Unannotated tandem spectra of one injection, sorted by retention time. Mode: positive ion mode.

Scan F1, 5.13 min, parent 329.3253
99.0443	3
105.0328	2
111.0415	3
116.0666	2
119.0825	3
123.1159	2
130.1164	2
137.0230	2
137.0998	3
149.0231	2
149.0588	19
171.1076	3
173.1082	3
208.2219	3
211.1325	3
217.0817	4
231.9905	2
244.1250	2
245.0858	4
247.9984	3
263.2000	3
268.1624	4
268.2623	100
269.0249	2
269.2671	16
270.2619	4
273.1857	2
281.2160	3
281.9158	3
285.2749	4
286.2850	9
287.2828	4
288.2105	3
301.1897	3
304.2925	5
314.2433	3

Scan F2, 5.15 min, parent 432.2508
104.0649	12
105.0712	6
106.0743	7
107.0503	7
107.0849	17
108.0898	7
111.0463	9
115.0542	8
119.0848	100
120.0893	8
128.9895	7
129.0527	13
133.0630	9
135.0796	18
147.0701	9
200.1454	10
209.1180	8
231.1374	8
233.1194	7
265.1746	7
267.1727	7
281.1378	24
283.1431	9
295.1203	7
315.1921	8
323.1741	9
334.2683	9
341.1995	7
347.3935	9
388.2697	7
395.2546	9
399.2689	8
414.3784	8
415.2105	19
416.2176	12
417.2169	5

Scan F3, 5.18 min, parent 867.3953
111.0436	3
126.0662	4
151.0224	4
175.1098	3
213.0928	4
268.2689	3
279.1759	3
295.1441	4
340.0655	4
354.2079	4
365.1537	3
434.2439	3
437.1937	14
438.2065	4
449.2534	2
451.2841	5
451.3238	3
453.1666	100
453.2506	4
454.1703	21
454.6933	4
455.1626	15
455.2144	3
456.1742	4
510.3177	3
549.8141	3
555.6804	3
573.3251	2
644.3834	4

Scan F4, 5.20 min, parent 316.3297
92.0606	40
105.0338	42
110.0921	42
113.0936	46
120.0870	52
124.0806	42
135.0450	50
149.0604	100
171.0946	40
173.1396	54
190.8556	38
219.2106	48
224.1541	40
227.0328	46
229.0895	52
232.2056	38
241.0932	50
243.2191	36
252.1990	44
270.2721	44
278.2233	44

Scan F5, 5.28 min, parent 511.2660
97.0637	8
127.1130	9
129.0910	100
130.0896	9
172.9512	8
176.1559	8
186.1062	8
193.0144	17
194.1187	8
217.1109	9
218.0728	12
218.8692	8
234.1242	9
239.2414	8
249.1895	9
257.2462	9
261.0731	16
261.1014	12
262.0852	8
279.0881	24
292.2343	9
321.0964	8
329.2165	8
330.0251	8
395.1200	9
407.1698	16
410.2080	9
420.9892	9
444.9023	9
456.6709	9
477.2828	8
493.2409	19
494.2317	12
502.3052	9
509.2581	9
509.3039	12

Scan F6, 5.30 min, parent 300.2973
97.1029	5
109.1017	8
111.0792	4
115.0556	5
117.0948	5
118.0931	4
122.1086	7
125.0937	6
125.1313	6
133.1020	5
135.1157	5
141.1603	5
145.1243	5
151.1470	5
159.1377	6
201.1818	5
211.2037	5
221.2257	7
239.2376	11
240.2382	8
243.0980	13
245.2321	6
252.2688	21
254.2707	5
257.2467	87
258.1443	5
258.2496	42
259.2567	9
264.2718	5
266.2537	5
275.2568	49
276.2585	10
282.2778	100
283.2833	28
285.2741	5
298.2159	5

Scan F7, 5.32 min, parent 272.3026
95.0470	27
105.0387	29
125.0992	26
126.9742	27
128.9533	23
130.0733	28
131.1025	23
135.0542	32
145.9734	29
151.1103	24
158.9672	28
165.0225	28
172.1182	24
173.1501	23
220.1595	26
229.2155	17
231.9996	26
248.0100	24
257.2441	100

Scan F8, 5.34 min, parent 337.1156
105.0590	21
107.0842	19
146.9624	23
167.0386	19
225.1017	22
257.2395	13
278.2067	23
335.1870	17
335.2224	100
335.3305	19

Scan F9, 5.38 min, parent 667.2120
106.0334	4
142.0748	5
149.0606	4
149.0935	4
149.1299	4
157.1024	4
169.1937	4
195.9792	4
207.1017	4
225.0570	4
237.0569	4
261.1622	4
277.1036	4
319.1862	4
353.0789	100
354.0823	25
355.0831	17
355.1815	4
355.2939	4
356.0823	4
408.2053	4
422.1732	4
427.0937	4
444.0390	4
506.3372	4
508.2673	6
510.7625	5
538.3318	4
608.2733	4
646.4039	4
646.5353	4
649.3391	5
651.3925	4
665.0268	4
665.2866	4
665.4627	4

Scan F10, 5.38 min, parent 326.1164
95.0839	7
98.1067	9
103.0755	9
105.0333	26
106.0375	9
111.1173	8
117.0669	8
123.1195	6
141.1662	10
145.1219	7
149.0593	25
153.1334	8
177.1627	8
179.0014	9
179.1743	9
191.1894	11
197.0829	7
207.0387	7
211.1759	10
225.1703	8
246.2326	8
248.2271	8
250.2613	8
264.2365	10
267.2690	64
268.2725	27
283.2653	6
285.2791	100
286.2428	8
286.2805	37
287.2816	5
303.2847	19
304.2931	15
307.1538	8
307.2270	7
324.1892	8

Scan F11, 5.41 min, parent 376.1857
105.0340	22
142.9957	3
149.0593	100
150.0639	16
151.0620	5
154.9792	2
156.1397	3
189.0470	3
202.0541	3
213.1809	3
231.0677	3
267.1608	3
274.1031	3
276.0883	3
279.2389	5
295.1882	2
329.8409	3
337.1012	7
338.1071	7
341.2397	3
343.2539	6
358.2981	3
373.3062	3

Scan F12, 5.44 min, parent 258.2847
95.0877	79
107.0821	65
113.0555	65
117.0949	65
118.0922	72
122.1064	86
125.0903	72
133.0837	65
145.1323	97
153.1272	65
160.1451	65
163.0781	65
163.1455	69
167.1388	65
173.1525	62
185.1906	76
215.2051	76
217.0963	65
219.2018	72
240.2663	100
256.2663	97
256.3045	65

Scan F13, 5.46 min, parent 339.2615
111.1211	3
139.9593	2
165.0965	3
177.0119	2
194.1021	3
217.1989	2
221.1518	3
228.0765	2
239.2422	4
243.2218	2
245.1418	3
258.2562	5
270.1414	3
280.1967	3
293.2038	3
298.0854	3
313.2009	3
337.1039	100
337.1593	2
337.2324	3

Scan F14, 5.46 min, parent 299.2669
95.0807	8
103.0553	6
107.0863	7
115.0749	6
117.9894	6
139.1162	6
141.1271	6
149.1334	8
151.1128	9
179.1743	6
193.0979	7
206.1643	8
219.2001	11
239.1825	7
239.2350	19
243.0916	7
245.2213	7
253.2547	17
254.2853	10
255.1757	6
257.2481	100
258.0229	8
258.2545	21
259.2437	7
266.2845	7
275.2542	23
276.2633	12
279.2025	6
281.2483	10
282.2425	6
283.1966	6
283.2635	8
284.2943	27
285.2849	7
290.2867	6
293.1153	6

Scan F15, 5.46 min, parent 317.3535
99.0779	8
105.0320	29
106.0394	7
111.0813	8
134.1086	8
141.0906	7
145.0597	9
149.0594	100
150.0629	37
151.1445	7
155.1014	9
165.1318	8
167.1774	7
168.9223	7
169.1549	7
170.0326	9
175.1520	7
179.1371	8
183.1428	8
191.1633	8
226.2168	14
243.2187	8
245.1425	9
245.2232	14
246.2263	9
253.2389	7
260.1928	7
263.2366	6
264.2390	5
281.2493	8
282.2505	9
299.2638	7
301.2253	7

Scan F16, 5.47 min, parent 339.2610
109.0497	4
125.1282	3
179.1717	4
211.0979	3
247.1195	4
257.2428	3
297.0464	3
337.1049	100
337.2002	3
337.2311	4

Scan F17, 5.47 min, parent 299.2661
103.0744	8
109.0996	8
111.1148	7
112.1189	7
115.0322	7
121.1001	8
123.1158	9
127.1535	8
131.1071	19
137.1278	8
139.1092	14
139.1444	8
140.1547	7
141.1272	9
149.1348	8
161.1405	7
165.1272	8
175.1467	8
193.1611	7
200.1342	8
215.1964	8
219.2107	8
225.1495	8
229.0174	10
239.2407	17
239.9463	9
240.2355	9
241.0779	8
243.1816	7
254.2588	8
257.2477	100
258.2498	39
275.2563	28
276.2653	14
282.1871	8
284.2983	14

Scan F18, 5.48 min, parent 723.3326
93.0687	8
163.1176	7
189.1100	6
217.1726	7
254.9980	7
282.1037	6
285.1876	4
295.2262	8
311.6898	8
315.1639	6
319.1792	6
335.2123	12
337.1031	100
337.1571	8
337.2301	6
338.1068	19
339.1156	6
339.2491	9
340.2453	10
358.2080	8
365.1273	6
405.2348	7
409.1923	20
423.2811	7
481.2798	6
523.3259	6
531.6318	6
590.5605	6
645.3057	10
646.3199	9
647.3106	4
673.3979	5
685.4230	6
693.3787	6
720.4144	4
721.4523	4

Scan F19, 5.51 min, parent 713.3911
111.0407	68
129.0558	53
143.0860	56
147.0635	59
156.0850	62
159.1150	65
174.0957	79
187.1328	56
203.1180	59
233.0758	59
253.1154	56
273.1625	59
282.0132	62
286.1618	76
299.1606	56
319.2250	59
337.1040	65
367.2156	62
370.1895	59
391.8307	65
402.2257	56
412.7891	56
427.2906	59
441.2090	100
442.2432	65
475.8253	62
583.6854	56
640.4374	56
641.2980	56
641.3635	59
654.0842	59
683.0717	65
687.1880	65
692.3837	56
693.3832	68
711.3771	59

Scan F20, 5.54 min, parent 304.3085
91.0533	39
113.0603	91
117.0691	46
127.1445	35
131.1094	44
151.1104	37
173.1120	41
176.1163	39
186.0981	39
195.1055	41
212.2403	100
231.0709	43
246.0548	39
285.2790	57
286.2867	41
287.2393	37

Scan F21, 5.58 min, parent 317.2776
105.0337	23
107.0862	8
109.0984	8
121.1036	14
133.0928	9
135.1178	22
136.1201	8
137.0951	8
137.1293	14
139.1149	11
141.1250	13
149.0599	100
149.1282	8
150.0673	15
151.1132	8
151.1470	18
155.1454	13
169.1239	8
175.1493	9
179.1413	28
179.1876	9
205.1606	8
221.2268	8
235.2428	13
245.2254	23
246.2248	9
248.9009	8
253.2520	10
259.1579	8
263.2335	26
275.1246	8
279.2254	13
281.2480	21
282.2478	10
297.2997	34
299.2614	17

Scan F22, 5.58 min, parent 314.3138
97.1029	5
105.0344	12
106.0372	5
109.1010	11
123.0860	6
123.1192	10
131.0843	6
137.0974	5
141.0717	5
145.0429	5
148.9963	6
149.0606	31
150.0641	7
184.1126	5
205.1236	6
205.1891	6
227.0447	5
230.0052	6
243.2032	5
245.2284	12
247.9671	7
253.2498	8
258.1890	6
263.2417	5
266.2919	5
271.2109	5
278.2809	5
279.7941	5
281.2293	5
283.2601	5
289.2747	5
296.2953	100
297.0805	4
297.2993	24
299.2573	5

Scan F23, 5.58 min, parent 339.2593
128.0720	8
135.0450	8
147.9425	8
196.0237	9
208.1243	9
230.1892	9
272.1088	10
273.0870	11
275.2433	9
279.1998	8
317.1682	8
320.2365	5
337.1040	100
337.2323	6

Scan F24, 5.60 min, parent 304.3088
91.0552	37
113.0619	39
114.0598	47
123.0750	45
136.1168	43
163.0693	47
202.0966	55
212.2393	63
214.2466	37
226.1649	47
271.1520	39
279.0132	41
285.2278	39
285.2812	100

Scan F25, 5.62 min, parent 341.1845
105.0323	7
107.0204	7
107.0512	9
115.0514	7
119.0478	7
123.0784	7
133.0647	19
135.0805	29
145.0598	7
145.0980	6
159.0839	6
163.0747	30
164.0748	7
173.0965	27
173.1814	6
174.1010	6
191.0534	7
191.1076	100
192.1093	28
193.0979	6
203.1465	6
210.1197	6
229.1828	7
265.2490	7
269.0249	6
275.1048	6
282.2739	6
299.0302	6
302.1463	6
306.2067	7
323.2499	6
325.1443	43
326.1519	8
326.2221	9
327.0739	9
339.1093	11

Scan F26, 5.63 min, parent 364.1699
95.0857	63
105.0330	46
117.0690	66
143.1003	77
149.0261	51
170.1285	57
194.0439	60
199.1789	54
211.0255	60
217.1958	100
248.1267	60
263.0806	66
279.1359	54
286.1787	71
293.2411	66
341.1346	37
346.1233	63
347.2570	49
359.1512	51

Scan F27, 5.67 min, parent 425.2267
111.0833	62
130.1027	59
159.1125	59
173.0584	57
175.0650	57
257.2425	68
284.1039	70
321.1676	62
337.1970	68
355.2374	68
391.2525	59
423.2685	100

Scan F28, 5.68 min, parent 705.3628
187.1464	70
193.0901	67
201.0915	79
220.1328	58
223.1282	61
262.0818	82
263.2386	61
267.2050	67
274.9761	64
297.8553	61
303.2149	82
314.1726	58
315.2201	70
319.2286	58
365.1323	91
443.0714	61
498.2673	100
533.1852	52
533.2875	64
561.3514	64
617.3535	64
619.2780	39
621.2917	61
642.0183	61
681.5137	70
702.4042	52
702.4918	48
703.4036	85

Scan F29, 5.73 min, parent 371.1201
91.0535	15
92.0560	7
106.0640	7
107.0850	7
127.0727	7
131.0820	7
134.0955	19
137.1300	7
149.0594	16
154.0351	8
155.0158	100
156.0203	11
157.0179	8
164.0558	9
170.0196	8
179.1823	9
182.0642	10
183.0607	13
195.1311	7
198.0586	8
199.0609	8
226.2246	7
253.2167	7
258.1059	7
259.2443	8
262.0175	7
304.2892	8
311.1949	7
311.3142	8
313.1219	8
327.0914	7
337.3322	10
354.0828	86
354.2377	7
355.0847	23
356.0809	16

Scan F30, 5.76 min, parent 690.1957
93.0687	8
103.0149	7
120.1044	7
165.0582	7
199.1509	7
202.1417	8
225.0807	9
227.1346	8
229.9268	7
239.1276	7
249.1801	7
269.1520	8
296.2996	17
318.1674	9
333.2080	12
335.1656	8
337.1031	100
337.1934	8
337.2226	12
338.1076	25
338.1835	7
376.0463	7
385.1963	8
393.2332	7
440.2929	7
445.2714	9
446.2578	9
515.2971	8
545.2826	7
551.4188	8
653.3982	8
658.3881	8
668.9906	9
670.3438	7
674.3856	7
675.3876	7

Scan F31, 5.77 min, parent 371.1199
91.0543	10
93.0552	5
106.0656	6
110.0652	5
110.0881	5
132.0763	4
145.1027	5
147.0611	4
153.0939	5
154.0376	6
154.8282	4
155.0162	100
156.0197	23
157.0111	9
165.1285	4
171.8600	4
182.0652	37
183.0705	9
184.0726	5
190.1667	4
198.0600	13
201.0577	4
205.1520	4
227.1375	6
229.0683	4
238.0558	4
262.0146	4
273.1066	5
277.2130	5
280.0302	5
293.2173	4
305.3131	4
351.2597	6
354.0818	61
355.0847	19
356.0843	6

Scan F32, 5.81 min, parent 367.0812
102.9322	3
105.0344	3
147.0443	3
150.0442	4
152.0629	18
154.0779	4
166.0610	3
168.0536	11
194.9507	3
215.0242	7
215.0564	3
226.0707	5
227.0907	6
228.0934	5
233.0329	7
235.1659	3
244.0897	3
251.0459	8
288.9975	4
301.0345	3
307.0905	3
319.0548	3
327.0776	100
328.0812	30
328.9425	4
329.0793	4
330.1155	3
331.0590	3
343.0934	3
349.0576	18
350.1187	3
356.0850	3
357.0707	3
364.0680	3
365.1316	17
365.2780	3

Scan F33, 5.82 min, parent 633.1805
105.0335	13
106.0354	8
137.0183	7
163.0761	14
169.1911	8
201.0662	7
205.1151	11
227.1971	23
229.1046	8
243.0606	8
275.2038	8
304.1679	9
305.1326	7
305.2577	7
307.0959	90
307.1567	8
308.1013	13
308.1755	14
309.1655	14
310.2137	7
323.1876	7
324.0639	7
325.1062	7
325.1743	9
349.0606	100
350.0642	22
364.0642	7
437.0741	8
454.2525	7
519.6979	8
541.3159	8
555.3571	7
565.4149	8
583.9739	8
630.9448	14
631.3762	7

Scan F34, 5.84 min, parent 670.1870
152.0622	4
153.0694	5
215.0260	4
227.0837	2
228.0967	3
229.1000	3
233.0349	15
251.0476	10
252.0509	2
327.0786	100
328.0832	27
329.0884	4
349.0609	10
367.0668	3

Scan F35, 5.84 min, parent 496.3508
104.1065	41
124.9983	77
143.0076	17
170.1104	18
184.0741	100
185.0804	16
193.0814	17
209.1065	15
217.0377	18
221.1223	16
225.2389	17
235.1750	15
250.2006	15
258.7324	19
267.2181	21
311.2908	10
315.1885	16
316.2837	20
330.3142	16
332.1451	15
377.8181	18
393.3161	16
403.0422	16
403.2314	16
441.2698	18
465.8644	16
478.3313	51
479.3350	12
487.8589	31
493.3068	16

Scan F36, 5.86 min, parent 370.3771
91.0536	24
106.0650	41
107.0492	18
111.0813	19
155.0174	100
156.0264	16
157.0119	28
182.0634	35
198.0638	21
205.1236	17
218.0494	17
234.9707	16
242.2430	17
252.9827	17
254.1319	18
267.1336	16
309.1990	17
309.2766	12
327.3074	18
328.0810	12
333.2911	17
349.8434	16
350.1782	20
354.0826	88
355.0924	14
356.0767	21
367.7837	16
368.2805	17
368.4131	17

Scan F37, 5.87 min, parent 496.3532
104.1060	93
121.0979	22
123.1147	26
124.9984	50
136.0936	25
141.1107	35
167.0668	21
184.0765	100
185.0716	35
215.0622	24
217.1197	24
219.0928	22
235.1292	25
240.1772	20
270.0074	21
274.1855	25
285.2747	21
286.2831	25
293.1969	21
391.1543	20
400.2784	24
401.1301	20
430.1189	25
479.2965	16
479.3352	30
493.2939	20
493.3546	15
494.2971	17

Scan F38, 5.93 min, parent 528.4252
91.0542	8
105.0337	8
116.0772	10
116.1029	8
121.1044	7
133.0865	25
134.0901	7
149.1346	8
161.1213	9
163.0787	20
177.1148	14
178.1138	7
185.1892	7
205.1377	8
213.1159	7
221.1362	17
229.2150	42
230.2162	7
265.2294	8
266.7209	7
273.2400	25
274.2495	9
301.7419	7
309.1499	7
309.1858	8
321.1461	7
354.8216	8
355.1496	8
362.1357	20
371.2263	23
423.3329	9
455.3461	8
467.3668	7
511.3839	100
512.3849	38
522.8897	7

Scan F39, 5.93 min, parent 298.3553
97.1009	7
103.0783	7
105.0325	8
109.0981	11
113.1370	10
117.0895	8
120.0935	7
123.1175	11
124.1206	7
125.1014	9
135.1142	9
145.1266	8
149.1167	8
151.1458	6
154.1264	7
158.1898	7
173.1496	5
181.1624	7
186.1496	7
191.1814	7
203.1917	7
215.0825	8
219.1958	7
237.2143	7
239.2348	15
240.2463	7
257.2465	100
258.2523	30
259.2474	6
263.1998	7
275.2581	24
276.2601	10
277.2682	7
280.2365	7
282.2837	7
290.2737	7

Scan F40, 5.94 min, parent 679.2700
105.0284	8
119.0868	7
133.0996	7
149.0302	10
177.1044	8
187.0539	7
219.0015	8
237.1884	10
248.1548	7
263.0966	7
297.1386	7
301.1516	8
332.1522	7
335.1956	7
336.1062	8
337.1042	100
338.1072	26
339.1109	6
351.6789	10
359.2470	7
365.1362	73
366.1380	15
366.9032	8
421.2502	8
425.3038	7
457.3083	7
475.3137	7
495.2716	8
509.1996	8
582.8115	8
643.4295	7
660.0419	7
660.5425	9
661.3495	6
675.4407	8
679.2599	7

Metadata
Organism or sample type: Homo sapiens
MS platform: maXis
Preparation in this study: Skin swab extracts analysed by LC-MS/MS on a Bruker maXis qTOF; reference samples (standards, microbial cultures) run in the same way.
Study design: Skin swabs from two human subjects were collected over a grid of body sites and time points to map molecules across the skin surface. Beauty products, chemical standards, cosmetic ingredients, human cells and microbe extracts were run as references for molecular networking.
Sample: material: skin swab
Project: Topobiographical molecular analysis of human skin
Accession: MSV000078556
